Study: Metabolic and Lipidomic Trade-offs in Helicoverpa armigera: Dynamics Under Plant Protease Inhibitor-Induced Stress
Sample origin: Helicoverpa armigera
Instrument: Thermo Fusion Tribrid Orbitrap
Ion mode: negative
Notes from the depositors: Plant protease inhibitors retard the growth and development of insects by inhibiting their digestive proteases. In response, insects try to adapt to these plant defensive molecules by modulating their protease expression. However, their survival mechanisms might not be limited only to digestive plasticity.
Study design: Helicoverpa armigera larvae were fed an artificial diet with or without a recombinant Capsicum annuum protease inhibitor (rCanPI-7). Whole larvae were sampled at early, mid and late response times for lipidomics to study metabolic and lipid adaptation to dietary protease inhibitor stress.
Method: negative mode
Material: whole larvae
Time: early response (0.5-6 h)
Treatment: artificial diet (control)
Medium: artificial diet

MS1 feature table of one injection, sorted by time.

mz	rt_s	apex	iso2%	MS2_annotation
561.3575	383	9.7e4	5	C28H53N2O7S-
499.2732	387	1.4e6	4
525.2887	393	1.6e5	5
578.8685	395	1.1e5	-
587.3732	396	2.4e5	6
577.3445	396	1.6e5	35
510.8809	396	1.3e5	28
442.8935	396	1.3e5	-
858.5499	396	8.8e4	-
588.8972	398	2.7e5	-
589.4470	404	2.0e5	-
465.3040	407	1.9e6	4
533.2915	407	2.1e5	5
601.2791	407	1.1e5	7
299.2589	411	1.2e5	-	C18H35O3-
477.3429	412	2.1e5	6
467.3122	412	1.2e5	29
394.3322	412	1.1e5	-	C24H44NO3-
355.1579	414	5.0e5	2
491.3197	414	4.0e5	5
583.4001	414	2.9e5	8
610.3903	414	1.3e5	9
525.3793	414	1.2e5	7	C30H53O7-
701.5108	414	1.1e5	-
255.2327	416	1.6e5	-
921.4894	416	1.3e5	-
293.1756	428	5.5e5	1	C17H25O4-
381.1734	428	4.9e5	2
513.2886	428	1.3e5	-
860.5652	428	9.7e4	-	C44H82NO10P [M+HCOO]-
662.4217	428	9.0e4	14
281.2483	430	5.5e5	2
479.3195	436	1.8e6	5
547.3070	436	2.3e5	6
615.2944	436	1.1e5	-
393.2773	439	4.0e5	31
639.5565	439	9.8e4	-
403.3059	441	2.5e5	-
491.3195	444	3.9e5	4
701.5106	450	1.6e5	-
492.3473	460	1.1e5	-	C25H51NO6P-
527.3049	464	4.3e6	5	C28H47O7S-
629.3106	464	4.6e5	5
551.2943	464	1.0e5	37
833.2730	464	9.5e4	10
493.3360	466	8.8e6	5
561.3230	466	9.1e5	6
697.2981	466	3.0e5	7
597.3797	466	1.6e5	9	C36H53O7-
765.2855	466	1.6e5	8
581.3847	466	1.1e5	8
423.3268	467	3.2e5	5
511.3097	467	1.9e5	5	C28H47O6S-
704.5301	467	1.1e5	-
858.5502	469	1.0e5	-
923.5054	473	3.4e5	-	C45H81O15P2-
842.5553	475	2.5e5	-	C45H81NO11P-
840.5395	476	1.1e5	-
495.3505	485	1.6e5	7
591.4628	494	5.6e5	5	C36H63O6-
541.3202	498	1.4e5	5
677.5109	498	1.4e5	-
327.2902	499	9.4e4	-	C20H39O3-
703.5266	501	2.6e5	-	C41H71N2O7-
588.8975	503	2.6e5	-
578.8686	503	1.1e5	-
442.8937	505	1.3e5	-
510.8811	505	1.2e5	-
383.1892	510	2.9e5	3
913.5832	510	1.8e5	-
739.5364	510	1.6e5	12	C42H75O10-
283.2640	510	1.5e5	-
294.1790	510	9.2e4	-
452.9225	512	4.5e5	4
384.9351	512	4.0e5	-
520.9099	512	3.4e5	-
679.5266	512	2.5e5	9	C39H71N2O7-
685.4811	512	1.9e5	29
306.9189	512	9.0e4	-
961.6037	517	9.9e5	22
951.5753	517	5.0e5	35
705.5421	517	4.6e5	10
915.5977	517	1.6e5	20
978.5941	517	1.0e5	21
443.2471	519	5.6e5	10
489.2527	519	2.4e5	9
633.4846	521	1.5e5	10	C37H65N2O6-
695.5102	523	4.0e5	11
855.5025	523	2.2e5	13	PI 36:5, C45H77O13P [M-H]-
844.5710	524	2.0e5	-
659.5004	524	1.3e5	11	C39H67N2O6-
842.5550	526	2.6e5	-	C45H81NO11P-
756.5186	528	1.2e5	-
555.3361	530	2.6e6	6	C30H51O7S-
623.4164	530	1.5e5	10
683.5004	532	1.2e5	-	C41H67N2O6-
639.4113	533	4.1e5	9	C35H59O10-
629.3826	533	1.4e5	31
738.5080	533	1.2e5	10
593.4061	535	3.3e5	7
685.5161	537	2.1e6	11	C41H69N2O6-
753.5034	537	2.5e5	21
821.4910	539	1.8e5	15
889.4784	539	1.1e5	15
669.4949	539	9.1e4	-
593.4786	542	1.1e6	6	C36H65O6-
567.4629	542	5.3e5	6	C34H63O6-
661.4661	542	1.3e5	6	C37H66NaO8-
637.4320	549	2.4e5	8
656.8850	549	1.3e5	-
734.4765	551	3.6e5	12	PE 36:6, C41H70NO8P [M-H]-
611.4083	551	1.6e5	29
723.5417	551	9.7e4	13	C42H75O9-
621.4370	553	3.5e5	9
822.5289	555	3.5e5	13	PC 36:6, C44H76NO8P [M+HCOO]-
756.5184	557	1.6e5	-
831.5027	560	5.1e5	14	PI 34:3, C43H77O13P [M-H]-
671.5108	560	1.5e5	23
693.4946	560	1.0e5	-
857.5182	564	7.5e5	15	PI 36:4, C45H79O13P [M-H]-
844.5708	564	1.7e5	-
697.5260	566	3.7e5	11	C40H73O9-
687.4973	566	1.2e5	31
925.5042	566	9.3e4	-
677.4997	567	1.5e5	10
575.4680	569	2.2e6	8	C36H63O5-
717.5187	569	3.2e5	11	C38H74N2O8P-
643.4555	569	2.0e5	7	C37H64NaO7-
711.4431	569	9.8e4	12
597.3795	571	4.7e5	9	C36H53O7-
684.4605	571	1.4e5	12	PE 32:3, C37H68NO8P [M-H]-
740.5235	573	1.2e5	9	C41H76NO8P [M-H]-
743.4868	575	3.5e5	-	PG 34:3, C40H73O10P [M-H]-
769.5024	575	2.8e5	12	PG 36:4, C42H75O10P [M-H]-
772.5132	575	1.1e5	11
355.3216	576	3.8e5	3
782.4976	576	3.2e5	10	PS 36:4, C42H74NO10P [M-H]-
549.4525	578	1.9e5	-	C34H61O5-
557.4575	578	9.6e4	-
661.5162	580	7.6e5	10
729.5038	580	1.2e5	14
551.3742	580	1.2e5	9
687.5317	582	1.6e6	11	C41H71N2O6-
755.5193	582	2.6e5	-
710.4765	582	2.0e5	10
595.4945	582	1.6e5	-	C36H67O6-
760.4924	582	1.6e5	13	PE 38:7, C43H72NO8P [M-H]-
823.5069	582	1.4e5	16
891.4942	582	9.1e4	19
583.3672	584	1.4e6	6	C32H55O7S-
798.5290	585	3.6e5	13
848.5445	585	2.1e5	18	PC 38:7, C46H78NO8P [M+HCOO]-
940.4544	587	2.5e5	15
1008.4417	587	1.2e5	16
794.4511	587	8.9e4	28
736.4931	589	8.4e6	11
804.4797	589	1.0e6	12
631.4821	589	6.2e5	9	C34H68N2O6P-
872.4669	589	4.6e5	12
574.4559	591	4.4e5	-
833.5178	594	1.0e6	12
814.5169	594	1.2e5	28
901.5059	594	1.0e5	-	C44H79NaO15P-
824.5457	596	8.2e6	14	PC 36:5, C44H78NO8P [M+HCOO]-
573.4526	596	1.1e6	-	C36H61O5-
719.5347	598	1.3e6	10
892.5319	600	9.2e5	15	C46H80NNaO12P-
960.5192	600	3.4e5	16
709.4817	600	2.0e5	-	*OCC(COP(=O)(O)OC)O* with * = 2 chains, 36:4 in total, C40H71O8P [M-H]-
787.5216	600	1.5e5	11	C39H77N2NaO10P-
673.4927	601	1.7e5	9
1028.5067	601	1.5e5	16
695.4659	603	2.0e5	12	PA 36:4, C39H69O8P [M-H]-
883.5340	605	2.4e5	-	PI 38:5, C47H81O13P [M-H]-
698.4768	605	1.5e5	9	PE 33:3, C38H70NO8P [M-H]-
551.4683	607	1.2e6	7	C34H63O5-
663.5324	607	1.6e5	12	C39H71N2O6-
619.4572	607	1.4e5	-
679.5158	607	1.1e5	-
745.5027	608	1.6e6	11
761.5451	608	3.8e5	11	C39H77N2O7P [M+HCOO]-
686.4769	608	3.1e5	9
821.5427	608	1.9e5	14
813.4907	608	1.8e5	13	C41H75NaO12P-
758.4983	608	1.5e5	-	C40H74NO10P [M-H]-
731.5352	608	1.1e5	-	SM 33:2;O2, C38H75N2O6P [M+HCOO]-
577.4841	610	3.9e6	8	C36H65O5-
859.5343	610	2.1e6	14	PI 36:3, C45H81O13P [M-H]-
645.4716	610	2.8e5	8	C37H66NaO7-
369.3372	610	2.4e5	3	C23H45O3-
689.5480	610	2.1e5	12
812.5452	610	2.0e5	14
927.5217	610	2.0e5	16	C46H81NaO15P-
758.5426	612	2.6e5	13	C41H76NO11-
771.5186	612	2.6e5	-
784.5136	614	6.6e5	28	PS 36:3, C42H76NO10P [M-H]-
774.5293	616	1.4e6	13	PC 32:2, C40H76NO8P [M+HCOO]-
565.3900	616	5.4e5	9	C36H53O5-
842.5166	616	2.0e5	-
316.9477	616	9.9e4	-
847.5344	618	2.1e5	14	PI 35:2, C44H81O13P [M-H]-
782.5342	618	9.4e4	-
645.4979	620	2.5e5	8
868.5331	620	1.4e5	-
848.4678	620	1.2e5	-
942.4710	620	1.0e5	-
806.4962	621	1.6e6	11
738.4953	621	7.5e5	-
657.4985	621	6.2e5	9
780.4803	621	5.8e5	10	C40H72NNaO10P-
874.4835	621	2.7e5	13
762.5085	621	1.8e5	-	PE 38:6, C43H74NO8P [M-H]-
613.4609	621	1.0e5	28	C36H66ClO5-
738.5114	623	2.4e7	11	PE 36:4, C41H74NO8P [M-H]-
712.4943	623	8.5e6	10	PE 34:3, C39H72NO8P [M-H]-
675.5100	625	1.3e5	-
738.4753	629	2.2e5	-
800.5471	630	2.5e6	13	PC 34:3, C42H78NO8P [M+HCOO]-
549.4536	630	4.9e5	4	C34H61O5-
826.5224	630	3.9e5	21
733.5540	630	2.3e5	11
830.5698	630	2.0e5	-
827.5165	630	1.8e5	-
835.5324	630	1.8e5	17	PI 34:1, C43H81O13P [M-H]-
817.5395	630	1.6e5	-
689.5496	630	1.4e5	-
611.3999	630	9.9e4	-
764.5659	630	8.8e4	-
826.5330	632	6.8e5	14
826.5464	634	1.0e6	10
700.4943	634	2.3e5	10	PE 33:2, C38H72NO8P [M-H]-
826.5661	635	4.7e7	14
894.5490	635	2.2e6	14
745.5505	635	1.5e6	10	SM 34:2;O2, C39H77N2O6P [M+HCOO]-
575.4694	635	8.4e5	-	C36H63O5-
816.5357	635	3.4e5	-
763.5623	635	1.8e5	-
621.4750	635	1.4e5	-
818.5333	635	9.8e4	-
671.4672	637	1.4e5	13	PA 34:2, C37H69O8P [M-H]-
861.5506	641	2.9e6	15	PI 36:2, C45H83O13P [M-H]-
383.3535	641	5.5e5	4	C24H47O3-
553.4849	641	2.1e5	6	C34H65O5-
697.4830	641	1.7e5	-	PA 36:3, C39H71O8P [M-H]-
747.5190	642	3.6e5	10
823.5637	642	2.2e5	-
788.5461	644	7.6e5	13
659.5144	646	3.3e6	9
554.4793	646	8.8e5	7	C33H64NO5-
579.5005	646	5.4e5	8	C36H67O5-
726.5089	646	4.8e5	16	PE 35:3, C40H74NO8P [M-H]-
962.5363	646	3.1e5	16
688.4933	646	2.3e5	9
929.5386	646	1.7e5	15	C46H83NaO15P-
727.5013	646	1.1e5	-
852.5769	646	9.8e4	19
671.5145	646	9.7e4	13
596.4903	648	6.8e5	8
744.5640	648	1.4e5	-
814.5625	651	4.7e5	-	PC 35:3, C43H80NO8P [M+HCOO]-
722.5136	651	2.9e5	-
773.5351	651	2.3e5	-	PG 36:2, C42H79O10P [M-H]-
701.5261	651	1.8e5	8
782.4968	655	2.0e6	10
714.4975	655	7.3e5	-
850.4842	655	2.3e5	-
714.4803	655	2.2e5	9
715.4734	655	1.1e5	-
740.5281	660	4.0e7	11	PE 36:3, C41H76NO8P [M-H]-
714.5115	660	2.8e7	10	PE 34:2, C39H74NO8P [M-H]-
747.5648	660	4.9e6	11
808.5116	660	2.0e6	12
786.5307	660	1.1e6	-	PS 36:2, C42H78NO10P [M-H]-
585.3301	660	4.7e5	12
786.5748	660	3.6e5	12
815.5557	660	2.9e5	9
631.3356	660	2.1e5	12
661.5321	660	2.0e5	-
556.4961	660	2.0e5	-	C33H66NO5-
876.5003	660	1.8e5	11
741.4871	660	1.1e5	-
776.5465	662	6.9e5	12
764.5256	662	1.6e5	-	PE 38:5, C43H76NO8P [M-H]-
777.5785	662	1.4e5	13
724.5318	662	9.3e4	-	C41H75NO7P-
789.5791	664	7.6e5	-
738.5171	664	4.7e5	-
759.5673	664	1.8e5	14	SM 35:2;O2, C40H79N2O6P [M+HCOO]-
802.5645	665	2.5e7	13
870.5488	665	1.1e6	13
673.5305	665	2.0e5	10
792.5347	665	1.7e5	-
557.4587	667	9.6e4	7	C36H61O4-
702.5100	667	9.0e4	-
863.5662	669	4.1e5	17	PI 36:1, C45H85O13P [M-H]-
766.5404	669	2.4e5	-
598.5065	669	2.0e5	6	C35H68NO6-
568.4958	669	1.7e5	8	C34H66NO5-
580.4955	671	6.8e5	7
825.5774	671	1.1e5	-
610.5065	671	9.4e4	-	C36H68NO6-
802.6031	671	9.3e4	-
828.5789	673	2.5e7	13
685.5302	673	3.6e5	10	C38H75N2O6P [M-H]-
828.5408	674	2.2e5	11
703.5406	674	1.7e5	9
829.5312	676	1.1e5	-
728.5248	678	1.2e6	11	PE 35:2, C40H76NO8P [M-H]-
818.5498	678	2.0e5	29
896.5643	680	1.8e6	15
698.5143	680	1.7e5	-	C39H74NO7P [M-H]-
788.5907	680	1.5e5	-
854.5919	681	4.9e5	14	PC 38:4, C46H84NO8P [M+HCOO]-
699.4985	681	1.2e5	9
938.5361	681	1.1e5	18
964.5519	683	2.1e5	17
748.5289	683	1.7e5	-
790.5622	685	2.6e5	9
600.5219	685	1.2e5	-	C35H70NO6-
716.5250	687	8.3e6	10
784.5122	687	6.8e5	-
754.5393	687	1.5e5	-	PE 37:3, C42H78NO8P [M-H]-
852.4995	687	9.7e4	-
791.5929	690	7.7e5	-
788.5459	690	1.9e5	-
582.5111	692	3.8e6	8	C35H68NO5-
773.5820	692	3.5e6	12
724.5296	692	3.0e6	-	C41H75NO7P-
687.5457	692	2.5e6	10
624.5216	692	9.6e5	9	C37H70NO6-
750.5435	692	5.2e5	11	C43H77NO7P-
761.5821	692	4.9e5	-
772.5960	692	3.0e5	-	C43H82NO10-
841.5688	692	2.2e5	-	C43H83N2NaO10P-
803.5909	692	2.2e5	-
792.5162	692	2.0e5	-
572.4823	692	2.0e5	26
1183.7206	692	1.7e5	-
612.5215	692	1.4e5	-	C36H70NO6-
755.5301	692	1.3e5	16
594.5110	692	1.3e5	-
790.6044	692	9.9e4	-
742.5419	696	3.0e7	11
743.5017	696	9.0e4	-
742.5272	697	6.8e5	-
742.5145	697	3.8e5	6
742.5072	697	2.3e5	9
810.5271	699	2.1e6	13
816.5764	699	1.6e6	13	PC 35:2, C43H82NO8P [M+HCOO]-
768.5549	699	1.1e6	13	PE 38:3, C43H80NO8P [M-H]-
814.6057	699	3.1e5	15
559.4738	699	1.3e5	7	C36H63O4-
768.5567	701	1.1e6	13	PE 38:3, C43H80NO8P [M-H]-
878.5149	701	3.0e5	13
712.5295	701	1.0e5	-	C40H76NO7P [M-H]-
584.5269	703	6.6e5	10
794.5327	703	1.5e5	-
884.5640	703	1.2e5	16	C45H84NNaO12P-
793.6095	704	1.6e5	15
689.5625	704	1.5e5	12
842.5920	704	1.2e5	-
730.5410	706	4.1e5	12	PE 35:1, C40H78NO8P [M-H]-
581.5269	706	2.7e5	8	C35H69N2O4-
872.5640	708	1.0e6	14
778.5601	708	4.3e5	11
940.5518	708	1.7e5	21
804.5431	708	8.9e4	-
804.5779	710	1.3e7	13
1185.7361	710	4.8e5	29
700.5298	710	1.5e5	-
701.5611	710	1.5e5	9
794.5494	710	1.2e5	-
738.5468	710	1.1e5	-
608.5269	711	1.7e6	8	C37H70NO5-
626.5373	711	9.6e5	7	C37H72NO6-
843.5840	711	8.0e5	13	C43H85N2NaO10P-
817.6086	711	6.8e5	13
596.5268	711	4.4e5	9	C36H70NO5-
638.5374	711	3.0e5	9	C38H72NO6-
806.6085	711	1.2e5	6
911.5729	711	1.1e5	15
765.5701	711	1.1e5	30
775.5988	713	9.9e6	12	C42H84N2O8P-
756.5558	713	4.3e5	13	PE 37:2, C42H80NO8P [M-H]-
816.6223	713	1.2e5	-
729.5529	717	1.6e5	-
830.5458	717	9.6e4	-
726.5467	719	9.2e6	-	C41H78NO7P [M-H]-
794.5327	719	5.5e5	-	C42H78NNaO9P-
830.5943	720	1.9e7	13	PC 36:2, C44H84NO8P [M+HCOO]-
898.5797	720	1.6e6	15	C46H86NNaO12P-
856.6076	720	8.2e5	15	PC 38:3, C46H86NO8P [M+HCOO]-
820.5659	720	1.8e5	-
787.5975	720	1.5e5	12	SM 37:2;O2, C42H83N2O6P [M+HCOO]-
598.5427	722	1.5e5	8
830.5520	722	1.5e5	11
744.5558	724	5.1e6	11
728.5597	724	4.1e6	9
628.5530	724	5.9e5	9	C37H74NO6-
812.5437	724	4.1e5	-
